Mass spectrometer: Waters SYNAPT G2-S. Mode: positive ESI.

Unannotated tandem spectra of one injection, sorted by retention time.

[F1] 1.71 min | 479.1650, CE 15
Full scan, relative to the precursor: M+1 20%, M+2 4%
110.061, 314
152.071, 999
153.075, 132
269.973, 33
328.098, 34

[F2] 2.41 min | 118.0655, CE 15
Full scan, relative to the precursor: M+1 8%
115.053, 999
118.064, 932

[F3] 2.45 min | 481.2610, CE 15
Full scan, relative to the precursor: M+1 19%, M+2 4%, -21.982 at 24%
203.070, 6
481.261, 999

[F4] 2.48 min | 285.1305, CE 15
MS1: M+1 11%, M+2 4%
104.056, 373
105.072, 363
121.064, 999
123.041, 848
152.040, 444
166.075, 373
177.141, 373
202.960, 404
225.075, 504
228.944, 373

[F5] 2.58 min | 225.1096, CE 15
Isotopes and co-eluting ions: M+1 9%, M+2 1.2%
114.055, 294
146.828, 252
157.033, 273
168.054, 284
170.087, 320
177.797, 268
182.097, 473
189.090, 252
225.107, 999
225.113, 633

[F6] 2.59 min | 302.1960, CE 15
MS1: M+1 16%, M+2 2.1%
101.024, 232
105.035, 202
115.054, 333
123.053, 341
130.066, 292
139.039, 221
140.040, 180
154.075, 199
244.873, 258
302.192, 999

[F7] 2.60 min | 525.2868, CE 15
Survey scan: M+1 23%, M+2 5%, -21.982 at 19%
183.081, 12
525.287, 999

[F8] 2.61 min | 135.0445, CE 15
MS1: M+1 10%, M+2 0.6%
105.071, 529
106.070, 999
106.077, 294
107.050, 274
107.090, 470
119.084, 304
119.089, 444
123.010, 920
135.041, 565
135.046, 199

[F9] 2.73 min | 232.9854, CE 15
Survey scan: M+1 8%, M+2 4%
105.069, 195
107.049, 629
107.086, 184
117.068, 182
119.085, 135
121.066, 126
130.067, 154
133.101, 202
177.128, 999
178.131, 182

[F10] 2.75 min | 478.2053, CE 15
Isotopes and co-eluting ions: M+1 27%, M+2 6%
152.075, 786
165.022, 804
173.133, 980
179.106, 980
180.099, 768
181.061, 749
215.099, 845
283.110, 749
303.114, 862
304.129, 999

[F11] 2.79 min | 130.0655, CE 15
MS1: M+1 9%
103.053, 231
104.058, 86
105.069, 112
106.066, 166
115.055, 97
116.061, 86
127.053, 156
128.063, 130
130.064, 497
130.068, 999

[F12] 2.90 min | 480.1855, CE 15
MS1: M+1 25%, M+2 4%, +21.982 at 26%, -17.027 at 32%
115.054, 74
171.046, 91
175.078, 85
203.070, 999
204.073, 92
261.109, 85
304.155, 500
305.157, 117
307.115, 824
313.160, 71

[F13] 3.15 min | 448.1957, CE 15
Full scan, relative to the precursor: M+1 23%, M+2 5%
152.106, 275
183.080, 999
189.053, 350
189.058, 516
203.035, 270
273.147, 440
274.140, 417
274.146, 705
277.071, 277
287.125, 284

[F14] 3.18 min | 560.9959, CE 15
115.088, 349
117.069, 343
149.074, 999
175.118, 403
185.165, 554
311.176, 367
355.175, 445
434.177, 980
450.542, 415
486.293, 629

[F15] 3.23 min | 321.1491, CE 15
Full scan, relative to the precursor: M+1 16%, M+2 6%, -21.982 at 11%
124.078, 295
146.061, 247
173.004, 175
175.008, 223
191.068, 193
192.057, 199
196.101, 211
258.160, 361
282.072, 187
321.148, 999

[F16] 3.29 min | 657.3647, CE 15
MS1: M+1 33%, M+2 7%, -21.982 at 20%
159.039, 32
216.058, 40
227.982, 69
246.996, 40
273.090, 33
273.120, 34
460.085, 40
465.025, 37
540.286, 86
657.364, 999

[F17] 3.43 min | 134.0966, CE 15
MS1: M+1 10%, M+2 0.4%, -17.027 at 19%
133.087, 999

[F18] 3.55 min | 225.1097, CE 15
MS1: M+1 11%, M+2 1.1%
109.074, 536
113.966, 828
126.969, 634
145.103, 636
149.910, 999
153.074, 558
154.073, 658
161.098, 609
185.020, 560
197.093, 560

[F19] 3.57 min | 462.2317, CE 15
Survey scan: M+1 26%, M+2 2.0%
107.085, 102
117.069, 140
120.081, 92
147.994, 77
153.912, 99
191.107, 169
243.068, 90
287.053, 133
305.047, 132
462.234, 999

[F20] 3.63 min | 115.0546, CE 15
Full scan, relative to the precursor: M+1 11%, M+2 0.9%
103.925, 99
115.054, 999

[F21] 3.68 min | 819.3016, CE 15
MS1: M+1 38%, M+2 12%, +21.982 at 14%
245.115, 35
323.125, 39
341.135, 73
403.135, 141
404.138, 34
421.146, 999
422.149, 207
423.151, 37

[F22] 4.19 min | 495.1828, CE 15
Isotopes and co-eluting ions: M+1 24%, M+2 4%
123.043, 21
317.068, 27
319.151, 999
320.155, 217
320.186, 104
321.187, 30
495.182, 140

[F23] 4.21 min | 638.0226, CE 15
145.061, 169
145.100, 250
175.121, 272
191.106, 999
257.050, 280
275.057, 321
317.065, 317
317.070, 651
318.071, 214
435.094, 170

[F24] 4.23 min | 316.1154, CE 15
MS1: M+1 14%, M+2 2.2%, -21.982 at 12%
117.070, 664
157.033, 582
173.097, 221
229.052, 999
230.055, 335
231.069, 233
257.045, 492
275.056, 492
275.062, 704
316.117, 218

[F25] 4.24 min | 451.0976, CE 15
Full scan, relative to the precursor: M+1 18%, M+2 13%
157.032, 130
157.103, 127
213.058, 149
229.054, 598
230.059, 122
257.047, 284
257.054, 186
275.058, 999
276.064, 107
317.069, 838

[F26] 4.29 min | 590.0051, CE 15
114.092, 256
159.112, 999
175.115, 163
187.105, 151
244.091, 157
382.707, 169
414.902, 132
516.629, 134
543.314, 207
543.325, 203

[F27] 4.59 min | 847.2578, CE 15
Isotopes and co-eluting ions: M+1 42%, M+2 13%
259.093, 999
260.098, 106
317.071, 30
353.101, 87
435.068, 205
435.124, 649
436.124, 56
436.136, 39
437.109, 39
437.128, 34

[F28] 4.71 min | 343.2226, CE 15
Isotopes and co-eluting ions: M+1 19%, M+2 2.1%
115.056, 214
144.103, 220
164.107, 272
171.997, 225
209.973, 251
227.105, 345
229.053, 246
304.037, 230
343.219, 335
343.227, 999

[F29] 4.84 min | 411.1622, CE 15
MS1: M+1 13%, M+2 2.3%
107.072, 327
152.046, 401
199.024, 560
232.906, 392
235.131, 999
247.957, 364
301.142, 456
331.069, 364
338.825, 541
393.210, 430

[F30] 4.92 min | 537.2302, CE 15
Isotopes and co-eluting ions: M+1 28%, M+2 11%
291.153, 43
343.188, 486
345.199, 55
357.434, 63
360.121, 42
361.198, 999
362.202, 291
363.200, 79
364.216, 45
408.364, 49
